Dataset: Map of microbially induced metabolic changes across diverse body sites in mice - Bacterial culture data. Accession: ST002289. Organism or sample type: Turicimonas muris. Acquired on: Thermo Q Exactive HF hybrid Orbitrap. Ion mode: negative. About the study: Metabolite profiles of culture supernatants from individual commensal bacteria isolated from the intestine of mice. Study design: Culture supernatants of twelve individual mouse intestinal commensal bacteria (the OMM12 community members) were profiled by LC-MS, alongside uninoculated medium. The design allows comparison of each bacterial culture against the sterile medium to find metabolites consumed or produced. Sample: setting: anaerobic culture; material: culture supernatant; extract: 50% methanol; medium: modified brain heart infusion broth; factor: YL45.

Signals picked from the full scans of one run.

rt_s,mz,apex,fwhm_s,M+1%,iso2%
287,182.009,1.9e4,8,-,-
287,124.987,1.9e4,18,-,-
287,332.004,1.8e4,10,-,-
287,219.062,1.8e4,4,-,-
287,217.930,1.7e4,14,-,-
287,129.936,1.5e4,13,-,-
287,107.035,1.5e4,4,-,-
287,361.008,1.4e4,8,-,-
287,130.050,1.2e4,35,-,-
287,216.035,1.0e5,3,-,-
287,318.736,8.6e4,20,-,-
287,273.964,8.5e4,19,-,-
287,372.158,8.2e4,4,28,-
287,190.071,6.4e4,6,-,-
287,256.118,6.0e4,11,-,-
287,265.110,5.1e4,8,-,-
287,334.998,3.6e4,12,-,-
287,180.878,3.3e4,7,-,-
287,179.011,3.1e4,5,-,-
287,393.186,2.8e4,5,-,-
287,124.954,1.9e4,19,-,-
287,297.078,1.8e4,15,-,-
287,214.015,1.5e4,15,-,-
287,252.947,1.4e4,12,-,-
287,400.159,1.4e4,3,-,-
287,183.969,1.2e4,17,-,-
288,260.113,5.3e4,11,-,-
288,424.030,5.2e4,8,-,-
288,411.223,3.0e4,10,-,-
288,61.997,3.0e4,3,-,-
288,295.946,2.7e4,20,-,-
288,547.166,2.3e4,8,-,-
288,116.007,1.7e4,14,-,-
288,564.164,1.7e4,8,-,-
288,231.944,1.6e4,5,-,-
288,197.056,1.5e4,2,-,-
288,63.992,1.4e4,17,-,-
288,378.983,1.4e4,12,-,-
288,376.084,1.3e4,10,-,-
289,278.980,9.8e4,13,10,-
289,85.029,8.4e4,11,-,-
289,358.143,7.5e4,4,-,-
289,211.996,6.4e4,17,-,-
289,212.001,3.0e4,4,-,-
289,347.046,2.5e4,11,-,-
289,243.134,2.4e4,9,-,-
289,373.123,2.0e4,4,-,-
289,362.016,1.1e4,6,-,-
289,151.947,1.1e4,12,-,-
289,338.171,6.8e4,6,18,-
289,185.056,6.6e4,12,-,-
289,421.181,3.5e4,7,-,-
289,309.094,3.4e4,9,-,-
289,144.038,3.2e4,13,-,-
289,312.975,2.5e4,8,-,-
289,365.118,1.8e4,4,-,-
289,231.955,1.6e4,13,-,-
289,518.233,1.6e4,5,-,-
289,436.180,1.6e4,7,-,-
289,192.033,1.5e4,10,-,-
289,265.147,1.4e4,16,-,-
289,68.995,1.4e4,9,-,-
289,273.072,1.3e4,4,-,-
289,381.084,1.3e4,6,-,-
289,269.113,1.3e4,7,-,-
289,132.038,1.1e4,13,-,-
289,185.970,1.1e4,12,-,-
290,388.186,9.3e4,4,24,-
290,292.870,6.3e4,18,-,-
290,174.040,3.8e4,7,-,-
290,156.030,3.7e4,6,-,-
290,146.923,3.2e4,7,-,-
290,237.079,2.0e4,7,-,-
290,273.977,1.9e4,11,-,-
290,271.985,1.6e4,11,-,-
290,233.011,1.5e4,4,-,-
290,309.118,1.4e4,5,-,-
290,406.142,1.3e4,3,-,-
290,306.967,6.7e4,14,-,-
290,162.048,4.6e4,12,17,-
290,310.076,3.8e4,6,-,-
290,144.991,3.2e4,4,-,-
290,89.040,2.2e4,12,-,-
290,227.053,2.0e4,14,-,-
290,161.913,1.2e4,9,-,-
291,130.014,1.0e5,6,-,-
291,347.093,7.0e4,18,-,-
291,95.013,4.0e4,9,-,-
291,229.959,3.3e4,18,-,-
291,207.050,2.9e4,11,-,-
291,309.042,2.8e4,4,-,-
291,98.949,1.7e4,21,-,-
291,293.113,1.2e4,3,-,-
291,289.879,1.2e4,10,-,-
291,313.879,1.1e4,13,-,-
292,240.048,3.5e4,25,-,-
292,180.878,3.3e4,6,-,-
292,165.040,2.5e4,11,-,-
292,278.069,2.3e4,7,-,-
292,119.946,1.5e4,8,-,-
292,427.197,1.2e4,2,-,-
292,146.965,5.4e4,5,-,-
292,207.918,3.3e4,8,-,-
292,179.011,2.9e4,8,-,-
292,492.218,2.3e4,7,-,-
292,387.139,2.3e4,5,-,-
292,222.829,1.9e4,8,-,-
292,163.928,1.2e4,8,-,-
293,441.197,4.6e4,7,18,-
293,129.975,3.2e4,8,-,-
293,179.100,2.5e4,8,-,-
293,224.826,2.5e4,6,-,-
293,397.171,2.3e4,6,-,-
293,311.882,2.2e4,10,-,-
293,101.980,2.2e4,9,-,-
293,89.009,1.9e4,16,-,-
293,224.998,1.7e4,6,-,-
293,308.198,1.3e4,5,-,-
294,375.150,7.7e4,6,14,-
294,157.871,5.7e4,8,-,-
294,293.048,4.1e4,11,-,-
294,369.114,3.5e4,24,-,-
294,61.979,3.4e4,6,-,-
294,184.072,2.2e4,6,-,-
294,332.112,2.1e4,4,-,-
294,101.941,1.5e4,19,-,-
294,273.108,1.4e4,6,-,-
294,607.343,1.2e4,6,-,-
294,344.108,3.7e4,12,-,-
294,249.807,3.6e4,6,-,-
294,187.071,3.2e4,7,-,-
295,395.129,1.1e5,6,17,-
295,280.081,1.0e5,4,12,-
295,160.007,3.6e4,6,-,-
295,283.053,3.2e4,7,-,-
295,197.056,2.2e4,7,-,-
295,366.090,2.2e4,6,-,-
295,246.097,1.8e4,8,-,-
295,295.102,1.6e4,7,-,-
295,157.870,5.1e4,5,-,-
295,351.103,4.7e4,5,-,-
295,185.949,4.1e4,9,-,-
295,285.144,2.2e4,12,-,-
295,328.150,2.0e4,8,-,-
295,151.996,1.9e4,24,-,-
295,201.801,1.8e4,12,-,-
295,127.051,1.7e4,7,-,-
295,244.849,1.6e4,10,-,-
295,322.064,1.4e4,4,-,-
295,300.082,1.4e4,7,-,-
295,601.251,1.2e4,12,-,-
295,122.975,1.2e4,10,-,-
296,199.804,8.4e4,13,-,-
297,115.040,8.0e4,9,-,-
297,125.046,1.7e4,7,-,-
297,246.846,1.3e4,13,-,-
297,239.027,1.3e4,7,-,-
297,118.924,5.1e4,21,-,-
297,404.181,5.0e4,5,21,-
297,303.919,3.8e4,19,-,-
297,600.247,3.8e4,12,-,-
297,305.916,2.3e4,14,-,-
297,413.181,1.9e4,5,-,-
297,317.134,1.8e4,13,-,-
297,340.150,1.5e4,5,-,-
297,220.813,1.5e4,12,-,-
297,390.115,1.1e4,3,-,-
298,406.142,5.4e4,3,19,-
298,185.949,3.7e4,23,-,-
298,508.275,3.4e4,6,28,-
298,117.030,1.9e4,5,-,-
298,218.816,1.4e4,11,-,-
299,345.129,2.6e4,6,-,-
299,330.068,2.5e4,6,-,-
299,331.113,1.2e4,5,-,-
300,396.114,7.4e4,5,20,-
300,303.049,4.9e4,6,11,32
300,255.821,4.8e4,16,-,-
300,257.818,4.2e4,17,-,-
300,341.893,3.7e4,16,-,-
300,135.031,3.1e4,7,-,-
300,268.069,2.2e4,5,-,-
300,418.096,1.7e4,5,-,-
300,746.357,1.6e4,8,-,-
300,535.152,1.4e4,4,-,-
300,74.024,1.3e4,6,-,-
300,348.131,9.1e4,4,14,29
300,241.082,8.2e4,6,11,-
300,335.059,8.0e4,6,12,-
300,375.150,6.8e4,4,17,-
300,352.088,5.4e4,5,15,-
300,447.135,4.6e4,5,21,-
300,339.896,3.6e4,18,-,-
300,397.171,2.5e4,5,-,-
300,413.002,1.7e4,5,-,-
300,97.931,1.3e4,16,-,-
300,552.178,1.3e4,5,-,-
300,357.103,1.2e4,5,-,-
300,380.143,1.1e4,6,-,-
301,373.123,6.5e4,5,-,-
301,319.095,4.6e4,5,-,-
301,456.179,3.4e4,4,19,-
301,249.807,3.4e4,6,-,-
301,440.067,1.7e4,4,-,-
301,275.087,1.5e4,7,-,-
301,175.957,1.3e4,17,-,-
301,343.890,1.2e4,14,-,-
301,427.197,1.1e4,3,-,-
302,132.030,6.7e4,23,-,-
302,246.061,5.3e4,6,-,-
302,159.869,2.8e4,13,-,-
302,259.815,1.7e4,13,-,-
302,226.082,1.2e4,7,-,-
302,278.827,1.2e4,14,-,-
302,223.071,6.2e4,4,-,-
302,180.066,4.3e4,4,-,-
302,168.066,1.1e4,10,-,-
303,181.071,2.1e4,15,-,-
303,419.155,1.9e4,5,-,-
303,242.102,1.3e4,17,-,-
304,336.119,1.1e5,4,17,-
304,159.869,4.8e4,3,-,-
304,334.116,4.4e4,5,15,34
304,745.354,3.9e4,8,-,-
304,361.135,3.2e4,4,-,-
304,326.090,3.1e4,5,-,-
304,411.223,2.7e4,4,-,-
304,169.833,2.6e4,13,-,-
304,353.109,1.9e4,4,-,-
304,383.156,1.7e4,4,-,-
304,375.129,1.7e4,4,-,-
304,328.087,1.1e4,4,-,-
304,283.067,9.9e4,6,11,-
304,84.990,5.6e4,41,-,-
304,346.139,5.5e4,5,18,-
304,230.066,2.1e4,8,-,-
304,230.012,1.8e4,7,-,-
304,582.312,1.5e4,4,-,-
304,201.040,1.4e4,6,-,-
305,249.807,4.1e4,4,-,-
306,187.024,9.5e4,9,6,-
306,381.084,2.1e4,7,-,-
306,209.066,1.6e4,29,-,-
306,228.098,8.1e4,5,9,-
306,181.050,1.6e4,38,-,-
306,126.067,1.3e4,3,-,-
306,375.139,1.3e4,4,-,-
306,98.972,1.2e4,12,-,-
306,171.831,1.2e4,12,-,-
307,184.072,9.8e4,5,6,-
307,188.948,5.4e4,35,-,-
307,160.841,4.1e4,9,-,-
307,455.213,2.8e4,4,-,-
307,167.836,2.8e4,13,-,-
307,164.835,1.2e4,10,-,-
308,174.040,4.5e4,9,-,-
308,92.929,1.7e4,14,-,-
308,324.155,1.6e4,7,-,-
309,289.085,1.1e4,6,-,-
309,343.089,9.8e4,4,-,-
309,159.029,7.7e4,5,-,-
309,218.066,7.4e4,7,-,-
309,360.118,3.4e4,3,-,-
309,311.079,3.1e4,4,32,33
309,551.212,2.8e4,3,-,-
309,338.098,2.7e4,4,-,-
309,377.027,1.7e4,4,-,-
309,375.027,1.6e4,3,-,-
309,560.208,1.5e4,4,-,-
309,333.061,1.2e4,3,-,-
309,115.020,1.2e4,16,-,-
309,276.100,1.1e4,3,-,-
310,190.017,1.1e5,6,7,-
310,241.082,6.6e4,6,18,-
310,390.165,4.6e4,4,24,-
310,445.153,4.1e4,3,-,-
310,562.247,4.1e4,6,-,-
310,370.079,3.4e4,6,-,-
310,186.040,3.0e4,6,-,-
310,220.027,2.7e4,8,-,-
310,441.233,2.2e4,4,-,-
310,153.000,2.2e4,4,-,-
310,530.236,1.5e4,6,-,-
310,358.160,1.5e4,6,-,-
310,421.032,1.4e4,4,-,-
310,140.035,1.2e4,6,-,-
310,126.055,1.2e4,7,-,-
310,207.011,1.1e4,6,-,-
310,112.040,1.1e4,10,-,-
311,136.861,3.0e4,13,-,-
311,164.986,1.7e4,3,-,-
311,214.973,1.3e4,10,-,-
311,557.255,1.2e4,4,-,-
311,176.056,4.6e4,10,-,-
311,535.184,3.6e4,4,-,-
311,114.948,3.3e4,9,-,-
311,351.092,2.2e4,6,-,-
311,294.097,1.6e4,8,-,-
311,220.959,1.3e4,8,-,-
311,170.045,1.2e4,9,-,-
312,200.055,7.5e4,6,-,-
312,95.013,6.5e4,8,-,-
312,290.033,5.8e4,4,-,-
312,228.798,4.3e4,14,-,-
312,293.048,4.2e4,12,-,-
312,83.013,2.2e4,7,-,-
312,290.102,2.1e4,7,-,-
312,243.134,2.1e4,8,-,-
312,495.257,2.1e4,6,-,-
312,297.048,1.7e4,3,-,-
312,167.082,1.5e4,4,-,-
312,157.050,1.5e4,8,-,-
312,424.029,1.4e4,6,-,-
312,114.989,1.4e4,8,-,-
312,380.118,1.3e4,6,-,-
312,563.250,1.3e4,5,-,-
312,226.801,1.1e5,14,-,-
312,136.862,1.1e5,23,-,-
312,278.979,7.9e4,12,9,26
312,125.024,7.7e4,8,-,-
312,319.982,7.1e4,9,13,-
312,226.799,6.7e4,16,-,-
312,158.938,5.9e4,10,-,-
312,142.050,5.6e4,10,-,-
312,322.070,5.5e4,4,-,-
312,344.090,5.5e4,4,13,-
312,295.051,5.2e4,4,-,-
312,218.959,4.5e4,9,-,-
312,185.027,4.2e4,8,-,-
312,255.071,4.0e4,9,-,-
312,260.071,3.9e4,4,-,-
312,544.180,3.8e4,3,-,-
312,260.074,3.4e4,4,-,-
312,404.181,3.2e4,3,-,-
312,405.004,3.2e4,4,-,-
312,284.098,3.1e4,73,-,-
312,360.999,3.0e4,4,-,-
312,397.207,3.0e4,5,-,-
312,358.999,3.0e4,4,-,-
312,284.124,2.7e4,6,-,-
312,285.144,2.5e4,4,-,-
312,483.244,2.3e4,8,39,-
312,97.029,2.2e4,8,-,-
312,133.991,2.1e4,9,-,-
312,317.033,2.1e4,3,-,-
312,407.165,2.0e4,7,-,-
312,107.035,2.0e4,7,-,-
312,409.207,2.0e4,8,-,-
312,189.040,2.0e4,5,-,-
312,343.035,1.9e4,4,-,-
312,412.029,1.9e4,6,-,-
312,323.977,1.6e4,8,-,-
312,324.985,1.6e4,6,-,-
312,73.029,1.5e4,8,-,-
312,138.859,1.5e4,12,-,-
312,395.049,1.4e4,5,-,-
312,223.045,1.3e4,15,-,-
312,228.054,1.3e4,2,-,-
312,273.108,1.3e4,6,-,-
312,366.072,1.3e4,4,-,-
312,386.986,1.1e4,3,-,-
313,102.933,4.1e4,22,-,-
313,165.040,4.1e4,9,-,-
313,136.991,2.9e4,4,-,-
313,177.040,1.8e4,19,-,-
313,99.045,1.6e4,8,-,-
313,410.098,1.5e4,3,-,-
313,258.006,1.4e4,4,-,-
313,277.972,1.3e4,10,-,-
313,485.259,1.3e4,8,-,-
313,310.101,1.3e4,8,-,-
313,309.118,1.2e4,6,-,-
313,272.124,1.2e4,8,-,-
313,196.946,1.2e4,19,-,-
313,317.097,1.2e4,6,-,-
314,337.124,2.3e4,4,-,-
314,104.928,1.7e4,22,-,-
314,330.111,5.9e4,4,-,-
314,207.050,5.8e4,7,-,-
314,157.061,4.5e4,5,-,-
314,455.249,2.6e4,10,-,-
314,430.028,1.9e4,40,-,-
314,309.021,1.8e4,10,-,-
314,243.054,1.7e4,11,-,-
314,132.038,1.7e4,8,-,-
314,326.985,1.4e4,11,-,-
314,222.076,1.2e4,6,-,-
314,426.909,1.2e4,12,-,-
314,266.075,1.2e4,6,-,-
314,149.027,1.1e4,29,-,-
314,168.029,1.1e4,3,-,-
315,256.129,6.7e4,7,14,-
315,366.107,3.1e4,10,-,-
315,239.996,1.6e4,4,-,-
315,218.012,1.4e4,4,-,-
315,332.107,1.3e4,9,-,-
316,240.050,3.0e4,3,-,-
316,224.998,2.5e4,13,-,-
316,342.165,1.0e5,4,15,-
316,89.009,2.4e4,8,-,-
